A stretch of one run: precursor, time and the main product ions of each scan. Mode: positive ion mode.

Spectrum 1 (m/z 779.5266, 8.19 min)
99.0824 (402); 120.9674 (587); 146.9792 (1905)
158.9596 (438); 159.0884 (561); 165.0855 (422)
184.0670 (2065); 192.0065 (427); 200.9500 (1246)
226.9367 (814); 313.1061 (448); 326.9018 (391)
381.2765 (566); 391.2872 (592); 395.2921 (474)
413.2500 (891); 528.3031 (407); 528.3738 (654)
528.4741 (8324); 529.3750 (541); 529.4796 (3069)
530.4829 (623); 652.3481 (536); 652.4680 (9999)
653.4180 (922); 653.4708 (4289); 654.4816 (875)
711.3552 (432); 711.3917 (453); 711.4590 (1730)
711.5451 (6147); 712.4545 (443); 712.5574 (3032)
713.5646 (396); 714.5379 (412); 777.5673 (1189)

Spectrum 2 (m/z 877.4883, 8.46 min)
142.9417 (635); 146.9823 (688); 147.1163 (389)
177.0027 (368); 184.0682 (880); 185.0746 (427)
200.9518 (586); 208.1045 (400); 216.9159 (491)
216.9437 (432); 226.9500 (1328); 326.9010 (742)
336.9190 (411); 352.9082 (523); 403.3394 (368)
472.8992 (544); 528.4554 (485); 582.9038 (389)
608.7623 (421); 626.5640 (496); 627.5406 (368)
652.4725 (704); 711.5441 (880); 725.5618 (453)
750.6007 (491); 757.5159 (459); 776.5685 (368)
777.5727 (357); 809.6461 (517); 810.5872 (533)
810.6596 (443); 877.4926 (9999)

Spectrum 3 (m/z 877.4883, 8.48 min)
134.9885 (564); 142.9643 (451); 158.9703 (640)
174.9591 (433); 184.0702 (1404); 185.0705 (514)
200.9437 (752); 226.9456 (502); 383.2411 (853)
383.2864 (1505); 441.2999 (464); 452.8504 (439)
475.2747 (502); 494.2700 (439); 575.2796 (420)
652.4703 (677); 711.5302 (991); 727.5333 (859)
750.5327 (589); 750.5977 (439); 757.5416 (652)
875.4741 (420); 877.4888 (9999)

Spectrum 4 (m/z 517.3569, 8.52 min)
121.0998 (629); 122.9790 (879); 199.0697 (526)
203.9587 (542); 347.2587 (613); 383.2854 (1147)
384.2955 (550); 470.2810 (534); 485.3446 (770)
517.3560 (9999)

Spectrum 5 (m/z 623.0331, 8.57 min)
200.9414 (563); 226.9482 (893); 248.9796 (725)
269.9426 (812); 285.9521 (650); 287.9464 (531)
289.9256 (763); 290.9216 (682); 291.9404 (504)
292.9426 (693); 309.9558 (498); 331.9457 (1077)
333.9460 (969); 351.9526 (731); 352.9405 (536)
353.9544 (639); 373.9688 (709); 374.9873 (574)
393.9648 (3291); 395.9594 (915); 411.9773 (617)
413.9888 (2296); 415.9741 (1966); 416.9472 (650)
455.9852 (3453); 457.9789 (747); 475.9884 (1901)
477.9845 (3075); 478.9907 (1175); 539.9025 (655)
540.0047 (9999); 540.9709 (888); 541.0085 (1955)
558.0240 (4455); 621.4321 (612); 623.0343 (9350)

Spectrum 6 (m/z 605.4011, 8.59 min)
133.0630 (753); 151.0684 (542); 161.0583 (2324)
179.0722 (1621); 189.0514 (1144); 191.0118 (366)
197.0789 (723); 200.9194 (517); 200.9503 (4377)
207.0614 (2680); 225.0740 (9779); 226.0737 (989)
227.0782 (507); 243.0844 (422); 281.1328 (668)
294.9421 (392); 321.1225 (457); 322.1598 (392)
336.9017 (562); 336.9330 (768); 377.1978 (377)
381.1553 (607); 400.8628 (387); 433.2247 (1059)
433.2599 (1737); 434.2316 (557); 434.2577 (923)
490.3167 (361); 493.2773 (2153); 494.2835 (557)
496.3003 (442); 545.3786 (2003); 546.3320 (643)
546.3880 (527); 603.3879 (361); 605.3972 (9999)

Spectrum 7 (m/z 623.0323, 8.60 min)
125.9884 (691); 135.0015 (865); 200.9519 (1316)
207.9881 (480); 216.9205 (1439); 226.9428 (875)
269.9313 (564); 285.9409 (621); 287.9490 (720)
289.9332 (706); 289.9554 (583); 292.9373 (682)
331.9580 (1989); 333.9538 (832); 350.9546 (461)
351.9589 (1571); 371.2246 (527); 393.9703 (2666)
411.9760 (503); 413.9604 (1096); 413.9860 (2008)
414.9738 (494); 415.9659 (1552); 455.9912 (2550)
457.9800 (583); 475.9921 (2619); 477.9812 (2859)
477.9959 (2799); 478.9822 (856); 519.9957 (494)
540.0018 (9999); 540.9553 (691); 541.0050 (762)
557.9652 (767); 558.0198 (2360); 623.0283 (8217)

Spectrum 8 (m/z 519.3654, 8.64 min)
104.9663 (807); 134.0155 (904); 135.1369 (829)
195.0681 (829); 249.9208 (1163); 407.2410 (4897)
408.2314 (1744); 485.3312 (915); 517.2723 (1131)
517.3605 (9999)

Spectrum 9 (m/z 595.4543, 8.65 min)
158.9652 (981); 184.8835 (537); 200.9533 (1611)
226.9549 (725); 252.8754 (923); 283.2647 (1236)
311.2297 (501); 311.2843 (1611); 312.2899 (1283)
312.3240 (2602); 313.1661 (772); 313.2085 (621)
313.3292 (543); 314.2056 (355); 340.2746 (396)
340.3293 (386); 340.3550 (788); 593.2298 (459)
593.4552 (391); 595.4522 (9999)

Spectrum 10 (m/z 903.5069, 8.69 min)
142.9366 (388); 158.9630 (309); 160.1044 (199)
184.0772 (442); 200.9500 (503); 226.8925 (227)
226.9545 (1625); 270.9651 (211); 284.9957 (246)
362.8862 (185); 362.9253 (435); 371.2870 (189)
378.9187 (218); 397.3086 (278); 452.8337 (232)
524.8583 (241); 575.2581 (580); 576.2531 (206)
638.7756 (194); 652.6057 (412); 654.6144 (262)
655.5832 (199); 776.5667 (297); 776.6016 (526)
778.5492 (269); 783.5289 (295); 783.5702 (290)
784.5363 (262); 784.5836 (374); 835.6846 (365)
836.6368 (189); 837.6873 (421); 839.6982 (213)
901.4447 (194); 901.5082 (300); 903.5095 (9999)

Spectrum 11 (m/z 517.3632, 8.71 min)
122.9800 (640); 171.0859 (625); 184.8881 (655)
237.1376 (1190); 244.9730 (1086); 246.1160 (580)
407.2184 (521); 500.3327 (648); 517.3625 (9999)

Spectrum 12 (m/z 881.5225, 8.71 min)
146.9757 (404); 158.9681 (456); 184.0734 (322)
200.9501 (1317); 226.9442 (908); 256.9598 (304)
270.9456 (478); 295.2366 (304); 310.9306 (452)
336.9160 (608); 378.9038 (465); 379.2540 (330)
379.2935 (335); 404.9046 (322); 434.8842 (309)
455.3343 (374); 472.9148 (500); 473.3225 (587)
474.9445 (448); 540.9017 (526); 575.4857 (382)
765.5381 (326); 783.5558 (3125); 784.5641 (1487)
785.5440 (600); 801.4243 (482); 801.4838 (1487)
801.5587 (9999); 802.2656 (304); 802.4587 (769)
802.5079 (1725); 802.5706 (5742); 803.5710 (1833)
804.5824 (508); 879.5030 (752); 879.7521 (882)

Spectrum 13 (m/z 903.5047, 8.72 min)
142.9378 (236); 146.9823 (197); 158.9630 (414)
164.9889 (158); 200.9530 (323); 216.9254 (156)
226.9061 (143); 226.9532 (466); 270.9767 (182)
286.9748 (159); 301.1695 (135); 352.9087 (254)
362.9236 (195); 368.8810 (161); 430.9131 (203)
455.3196 (135); 488.8902 (141); 539.3194 (135)
556.8735 (175); 575.2651 (484); 655.6296 (153)
668.4092 (148); 711.5718 (146); 776.5804 (195)
777.6019 (205); 778.5893 (258); 783.5535 (250)
784.5718 (151); 802.4975 (136); 835.6191 (247)
835.6713 (185); 836.6744 (206); 837.6721 (418)
838.6376 (156); 838.6994 (330); 903.5085 (9999)

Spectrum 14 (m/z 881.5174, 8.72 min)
174.9557 (348); 184.0770 (556); 200.9469 (1756)
226.9119 (344); 226.9469 (1001); 231.1618 (324)
270.9853 (411); 336.9271 (1093); 337.9230 (324)
406.9571 (363); 456.8306 (489); 472.8850 (440)
473.3259 (556); 540.8299 (421); 566.8906 (329)
575.4987 (344); 627.5539 (397); 708.5352 (426)
783.3607 (397); 783.4276 (373); 783.5590 (3820)
784.5645 (1190); 785.5740 (421); 801.3655 (489)
801.4304 (735); 801.5674 (9999); 802.4633 (861)
802.5704 (5414); 803.4305 (411); 803.5149 (716)
803.5684 (1388); 810.6346 (368); 812.4307 (344)
879.5010 (726); 879.7000 (435); 879.7436 (522)

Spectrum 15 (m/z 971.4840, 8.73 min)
158.9617 (964); 184.0714 (565); 200.9116 (557)
200.9540 (1250); 226.9187 (1084); 226.9557 (3403)
294.9300 (512); 320.8713 (512); 336.9371 (625)
404.9145 (527); 430.9238 (1265); 495.8662 (595)
528.4677 (504); 575.4927 (542); 634.8608 (520)
652.4780 (648); 652.6229 (760); 654.5632 (625)
666.4991 (708); 776.5259 (677); 776.6065 (821)
777.5720 (934); 804.4590 (535); 835.6792 (504)
836.6729 (1054); 837.6432 (843); 838.6693 (972)
903.1502 (542); 903.2860 (527); 903.5009 (9999)
904.4020 (1182); 904.5121 (6205); 905.5225 (2289)
906.4673 (835)

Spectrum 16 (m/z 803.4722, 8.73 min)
158.9602 (227); 184.0712 (9999); 185.0714 (786)
200.9516 (1060); 226.9501 (1121); 260.9635 (244)
270.9828 (229); 380.9357 (226); 396.9111 (229)
472.9103 (211); 727.5513 (294); 803.4738 (3183)

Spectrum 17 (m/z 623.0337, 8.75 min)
158.9654 (643); 200.9512 (1857); 216.9207 (1339)
226.9466 (1048); 247.9332 (720); 274.9349 (726)
289.9406 (809); 290.9165 (637); 309.9610 (672)
311.2924 (1006); 311.9501 (792); 331.9503 (1369)
340.3619 (774); 349.9758 (655); 353.9224 (696)
370.9528 (696); 393.9677 (2267); 411.9893 (643)
413.8813 (637); 413.9703 (1250); 414.9770 (887)
415.9721 (1863); 416.9837 (1095); 455.9627 (1482)
455.9962 (3440); 457.9720 (696); 475.9886 (2768)
477.9904 (3816); 478.9597 (1048); 539.9219 (869)
540.0007 (9999); 541.0005 (1786); 557.9691 (1202)
558.0253 (3618); 602.0207 (899); 623.0317 (8264)

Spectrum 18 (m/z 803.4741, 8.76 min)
158.9607 (470); 184.0720 (9999); 185.0799 (579)
200.9484 (1097); 226.9527 (614); 227.9570 (232)
294.8542 (207); 336.9299 (201); 378.8952 (249)
709.5518 (286); 727.5383 (544); 801.6896 (214)
803.4766 (1866)

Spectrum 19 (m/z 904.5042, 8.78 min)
142.9401 (611); 158.9590 (564); 200.9451 (764)
216.9256 (547); 226.9492 (2386); 256.7554 (423)
294.9515 (488); 301.2138 (552); 354.9202 (547)
362.9038 (770); 394.9048 (423); 430.9041 (1611)
446.9084 (511); 456.8996 (423); 498.9083 (717)
500.8707 (394); 563.1192 (423); 575.2485 (817)
652.6016 (535); 653.5831 (405); 654.6223 (940)
690.8889 (417); 774.4174 (405); 776.5494 (799)
777.5870 (623); 778.5878 (711); 779.4819 (552)
784.5333 (658); 835.6551 (758); 836.6671 (835)
837.5497 (505); 837.6546 (1305); 837.6906 (1152)
838.6660 (476); 902.6051 (435); 904.5081 (9999)

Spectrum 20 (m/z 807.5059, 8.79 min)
158.9666 (720); 174.9522 (565); 184.0706 (2241)
184.8807 (690); 185.0782 (1302); 200.9158 (1028)
200.9512 (1379); 201.1556 (517); 226.9565 (880)
270.9828 (636); 361.3052 (416); 362.8608 (434)
379.3230 (464); 473.2840 (416); 514.8901 (446)
626.6010 (684); 627.5092 (690); 627.6083 (464)
709.5353 (2829); 710.4163 (493); 710.5020 (594)
710.5562 (1539); 711.5371 (939); 727.4074 (928)
727.5445 (9999); 728.4541 (1076); 728.5470 (2954)
729.4355 (440); 729.5602 (1307); 730.5374 (677)
750.5796 (1130); 751.5305 (452); 803.4573 (648)
804.4814 (1402); 805.4662 (1028); 805.5297 (583)

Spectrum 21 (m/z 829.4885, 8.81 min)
124.9992 (200); 135.0023 (230); 142.9040 (292)
142.9359 (1291); 158.9640 (260); 184.0726 (9618)
185.0512 (230); 185.0747 (498); 186.0691 (206)
200.9471 (373); 207.0062 (277); 216.9207 (558)
226.9491 (962); 244.9824 (196); 310.8276 (270)
352.9176 (281); 388.3507 (445); 469.3763 (219)
575.2648 (194); 709.5098 (381); 829.4883 (9999)

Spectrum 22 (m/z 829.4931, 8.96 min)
120.9689 (421); 124.9947 (444); 142.9270 (604)
158.9488 (797); 158.9638 (728); 184.0707 (9999)
184.8885 (389); 185.0764 (779); 190.9161 (311)
200.9516 (1012); 216.8884 (376); 216.9219 (591)
218.9111 (655); 226.9484 (3647); 268.9329 (376)
286.9708 (362); 310.9185 (458); 336.9668 (353)
352.8859 (618); 362.9094 (600); 368.8940 (357)
384.8519 (504); 398.2271 (357); 411.2870 (307)
420.9074 (444); 422.9485 (472); 450.7639 (325)
457.3144 (325); 485.8135 (316); 488.8512 (399)
540.8071 (376); 709.5356 (540); 753.5659 (1315)
825.6110 (339); 827.6896 (366); 829.4902 (4782)

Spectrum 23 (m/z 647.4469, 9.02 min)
164.9213 (488); 174.9598 (653); 200.9502 (811)
213.0771 (1127); 214.9480 (560); 216.9117 (596)
216.9482 (531); 226.9583 (639); 242.9240 (704)
252.8778 (495); 320.8624 (754); 535.3214 (3647)
536.3198 (1163); 627.4447 (524); 644.4612 (782)
644.5488 (617); 645.4614 (775); 647.4505 (9999)

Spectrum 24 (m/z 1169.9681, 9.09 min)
158.9624 (449); 200.9527 (328); 218.9089 (233)
226.9010 (216); 226.9503 (1698); 243.9388 (340)
270.9587 (213); 294.9361 (230); 342.8653 (241)
362.9308 (432); 405.1865 (289); 405.3107 (9999)
406.2283 (253); 406.3119 (2971); 407.3068 (718)
420.8587 (211); 423.3205 (2622); 424.3261 (418)
446.3269 (744); 447.3531 (317); 547.4894 (323)
760.8374 (219); 787.6467 (449); 788.6158 (216)
828.7300 (216); 829.4340 (205); 829.5007 (261)
830.4725 (264); 853.5443 (230); 870.0289 (202)
903.5506 (255); 938.7819 (208); 967.8513 (238)

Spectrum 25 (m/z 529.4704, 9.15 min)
136.0723 (401); 138.0900 (2136); 140.1044 (374)
158.9633 (940); 164.0750 (1040); 165.1409 (430)
178.1185 (417); 180.0989 (893); 189.1028 (578)
193.1682 (503); 200.9483 (716); 203.1469 (593)
204.1402 (1040); 204.1616 (639); 205.1702 (578)
206.1532 (1296); 207.1589 (472); 221.1638 (2265)
222.1700 (411); 226.9508 (405); 231.1473 (372)
245.1651 (1792); 246.1565 (395); 249.1628 (511)
406.3998 (1337); 407.4133 (392); 417.3652 (687)
444.3824 (9057); 445.3875 (2846); 446.3907 (680)
494.4279 (391); 511.3755 (522); 511.4601 (9999)
512.4594 (4870); 513.4601 (1346); 529.4677 (3567)

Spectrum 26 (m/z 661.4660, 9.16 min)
133.0598 (184); 161.0372 (202); 161.0603 (224)
179.0705 (768); 189.0518 (423); 197.0822 (444)
200.9564 (178); 207.0630 (1954); 218.9216 (183)
225.0739 (6244); 226.0792 (840); 226.9530 (197)
227.0735 (169); 243.0850 (437); 266.0763 (157)
292.1722 (161); 320.8640 (164); 355.1881 (186)
377.1901 (730); 378.2038 (312); 379.2125 (156)
437.2131 (759); 489.3227 (1424); 490.3253 (572)
547.3867 (224); 549.3430 (2458); 550.3459 (828)
601.2078 (180); 601.3752 (421); 601.4449 (2275)
602.3847 (413); 602.4362 (606); 658.5007 (666)
659.4465 (231); 659.5043 (854); 661.4634 (9999)

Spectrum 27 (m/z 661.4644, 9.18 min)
105.0680 (267); 133.0649 (304); 161.0303 (166)
161.0564 (635); 179.0687 (547); 189.0524 (401)
197.0776 (890); 207.0635 (1644); 208.0664 (260)
225.0741 (6816); 226.0781 (872); 243.0844 (511)
244.0914 (174); 265.0780 (180); 337.2062 (182)
377.1946 (644); 434.2476 (219); 435.2518 (173)
437.1846 (367); 437.2184 (415); 489.3170 (1210)
490.3238 (439); 546.3771 (556); 547.3745 (463)
549.2331 (211); 549.3410 (1864); 550.2858 (178)
550.3399 (345); 601.2960 (184); 601.4407 (1745)
602.4468 (589); 603.4479 (233); 658.4411 (637)
658.4977 (1734); 659.5099 (1684); 661.4623 (9999)

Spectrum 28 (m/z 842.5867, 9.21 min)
142.9356 (2169); 149.0487 (1759); 158.9617 (3060)
158.9935 (1831); 184.0769 (1663); 200.9439 (3905)
207.0134 (1928); 226.9504 (9999); 272.1626 (2265)
282.1484 (1735); 294.9015 (1759); 300.1529 (2121)
302.8601 (1639); 318.1750 (5036); 328.1406 (4652)
346.1681 (8120); 347.1411 (1855); 347.1706 (3084)
364.1743 (5325); 514.8826 (1639); 515.3090 (1615)
670.4218 (5373); 722.5084 (2337); 730.4402 (1759)
731.4434 (2603); 782.5688 (3663); 783.4862 (2844)
783.5360 (3012); 783.5873 (4940); 839.5978 (2217)

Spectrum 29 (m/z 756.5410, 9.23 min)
158.9584 (643); 200.9466 (329); 201.9541 (302)
216.9201 (442); 218.9140 (306); 226.9553 (1542)
228.1405 (484); 247.1328 (337); 256.1350 (848)
274.1404 (926); 292.1248 (515); 292.1559 (841)
302.1339 (484); 320.1429 (4011); 321.1494 (853)
322.1593 (503); 336.9171 (306); 420.8882 (318)
426.2756 (449); 472.2496 (418); 472.2782 (515)
473.2405 (287); 532.2197 (318); 532.3027 (399)
584.3939 (1124); 585.3900 (500); 644.3994 (953)
645.4102 (372); 696.5248 (1739); 697.5216 (542)
753.5007 (414); 753.5339 (527); 753.6042 (294)
754.5070 (558); 754.5673 (620); 756.5414 (9999)

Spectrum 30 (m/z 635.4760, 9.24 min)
119.0805 (240); 134.9992 (315); 155.8320 (318)
158.9626 (2413); 164.9203 (251); 178.1316 (247)
200.9513 (555); 216.9208 (336); 226.8754 (371)
226.9504 (4267); 237.1197 (258); 293.0294 (240)
294.9216 (322); 295.1990 (269); 311.1806 (339)
319.2266 (269); 349.2388 (258); 350.2340 (385)
353.1787 (544); 353.2235 (1501); 355.2225 (297)
370.9061 (258); 377.1964 (336); 377.2350 (247)
377.2649 (332); 379.2360 (315); 380.2396 (247)
381.2133 (283); 522.9758 (247); 593.4506 (367)
598.5383 (244); 632.4946 (410); 633.4794 (675)
635.4855 (9999)

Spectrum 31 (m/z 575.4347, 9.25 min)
107.9643 (315); 174.9451 (449); 176.0649 (595)
200.9523 (669); 244.9764 (319); 295.1836 (444)
301.2031 (336); 319.2302 (315); 320.2052 (336)
351.1825 (1324); 352.1819 (354); 463.1561 (293)
463.3051 (9999); 464.3048 (1993); 573.2914 (298)

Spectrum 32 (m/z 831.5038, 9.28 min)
142.9343 (521); 158.9608 (430); 159.9727 (149)
174.9542 (152); 184.0757 (404); 200.9627 (212)
216.8960 (167); 216.9200 (296); 218.9140 (145)
226.9156 (136); 226.9519 (1261); 336.9373 (195)
352.8568 (238); 352.9177 (149); 353.9043 (188)
354.8988 (219); 362.9327 (240); 420.8943 (286)
421.8966 (143); 422.9457 (160); 437.1668 (175)
437.1988 (231); 464.8580 (143); 575.2449 (219)
575.2768 (206); 626.8990 (132); 711.5524 (216)
712.5744 (140); 737.5933 (136); 755.5870 (180)
828.5407 (242); 828.6207 (251); 829.4503 (377)
829.4973 (409); 829.6036 (314); 831.5026 (9999)

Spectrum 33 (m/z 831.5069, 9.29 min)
133.0960 (143); 142.9098 (133); 142.9358 (835)
158.9650 (329); 184.0744 (442); 200.9500 (469)
207.0063 (119); 216.9199 (497); 218.9122 (199)
226.9114 (119); 226.9479 (1383); 227.9192 (114)
286.9740 (161); 294.9532 (112); 336.9189 (153)
352.9078 (136); 420.8856 (200); 422.9146 (134)
437.1871 (109); 575.2388 (258); 576.1482 (137)
652.6069 (196); 711.5800 (305); 712.5495 (357)
731.5610 (133); 753.5991 (164); 755.5442 (212)
776.6118 (112); 827.6404 (345); 828.6065 (211)
828.6981 (143); 829.4086 (159); 829.4930 (205)
829.5649 (116); 829.6885 (109); 831.5034 (9999)

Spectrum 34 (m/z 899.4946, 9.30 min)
121.0632 (217); 142.9378 (560); 158.9610 (476)
216.9297 (244); 226.9498 (2140); 227.9466 (205)
272.0185 (211); 352.8803 (202); 394.8739 (211)
756.5928 (268); 829.4689 (244); 831.2368 (241)
831.5058 (9999); 832.3350 (271); 832.3770 (476)
832.5083 (4299); 833.4483 (497); 833.5106 (1529)
834.4464 (253); 834.5188 (295); 899.5048 (460)

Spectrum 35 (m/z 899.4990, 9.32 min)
158.9636 (563); 200.9549 (350); 216.9285 (682)
226.9521 (1831); 310.9376 (316); 352.8795 (242)
352.9085 (297); 394.8791 (292); 420.8546 (237)
711.5505 (263); 831.0052 (274); 831.1899 (337)
831.3105 (537); 831.5097 (9999); 832.2836 (258)
832.3903 (640); 832.5068 (6230); 833.4670 (939)
833.5129 (2873); 834.4147 (321); 834.5228 (495)
897.5745 (268); 899.5043 (474)

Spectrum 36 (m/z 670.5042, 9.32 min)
119.9639 (403); 158.9603 (1076); 190.9232 (595)
200.9494 (1283); 201.9591 (367); 216.9194 (621)
226.9546 (621); 270.9842 (579); 288.2060 (533)
311.2919 (383); 312.3045 (522); 315.1562 (491)
316.1140 (460); 379.2413 (528); 411.2513 (352)
419.2458 (414); 446.2549 (1288); 447.8500 (352)
448.2440 (347); 558.3736 (4257); 559.3746 (1391)
560.3851 (435); 635.4792 (548); 667.5023 (729)
668.5079 (698); 670.4995 (9999)

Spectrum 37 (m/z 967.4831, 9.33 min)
135.0824 (251); 158.9607 (443); 159.9689 (234)
200.9480 (412); 218.9196 (269); 226.9515 (2253)
310.9306 (436); 336.9285 (757); 352.8863 (433)
362.9258 (356); 390.9758 (258); 404.9087 (269)
420.8658 (286); 448.8116 (244); 462.8724 (272)
489.0536 (234); 549.3434 (283); 624.8439 (283)
661.4683 (251); 831.2830 (342); 831.5062 (9999)
831.8578 (237); 832.3727 (303); 832.5101 (5141)
833.4012 (324); 833.5086 (1564); 834.5062 (670)
835.5160 (338); 897.5035 (234); 899.5300 (272)

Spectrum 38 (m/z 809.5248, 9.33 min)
109.0884 (502); 158.9683 (448); 184.0738 (828)
200.9533 (1787); 216.9186 (764); 226.0266 (326)
226.9396 (792); 254.1784 (316); 336.9313 (1040)
361.2838 (389); 397.3071 (362); 464.8642 (344)
472.8878 (316); 473.3262 (393); 474.3173 (371)
626.6254 (330); 653.4627 (344); 693.5299 (335)
711.4185 (362); 711.5502 (4069); 712.4762 (642)
712.5576 (1546); 713.5367 (425); 713.5816 (484)
729.4758 (1352); 729.5684 (9999); 730.3430 (493)
730.4481 (457); 730.5798 (4128); 731.5402 (715)
731.5770 (882); 732.5854 (344); 740.6029 (416)
805.5994 (629); 807.5050 (493); 807.5837 (1592)

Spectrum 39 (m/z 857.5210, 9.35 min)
142.9402 (571); 158.9639 (322); 200.9547 (363)
216.9180 (259); 226.9493 (1328); 242.9302 (265)
294.9352 (215); 310.9109 (200); 310.9404 (174)
336.9018 (246); 336.9297 (314); 352.8758 (410)
446.9111 (376); 472.8477 (192); 490.8475 (176)
500.8794 (176); 575.2684 (195); 575.4014 (184)
598.4818 (184); 853.6981 (262); 854.6830 (441)
855.0823 (231); 855.1290 (197); 855.2089 (646)
855.4597 (189); 855.5236 (179); 855.5809 (262)
857.5247 (9999)

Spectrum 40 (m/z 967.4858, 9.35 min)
153.1066 (261); 158.9658 (731); 200.9514 (604)
226.9501 (1979); 228.9288 (339); 228.9643 (257)
294.9372 (339); 304.1272 (250); 314.9956 (253)
336.9214 (257); 352.8963 (332); 362.9299 (377)
420.8876 (402); 420.9153 (429); 430.9062 (343)
556.7507 (257); 556.8842 (280); 569.3699 (261)
829.4968 (291); 831.5115 (9999); 832.3552 (544)
832.5087 (5507); 833.3468 (399); 833.5009 (2531)
834.4853 (272); 834.5283 (328); 857.5294 (343)
858.5372 (402); 967.4888 (496)

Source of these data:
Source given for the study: animalia
Instrument: maXis
Preparation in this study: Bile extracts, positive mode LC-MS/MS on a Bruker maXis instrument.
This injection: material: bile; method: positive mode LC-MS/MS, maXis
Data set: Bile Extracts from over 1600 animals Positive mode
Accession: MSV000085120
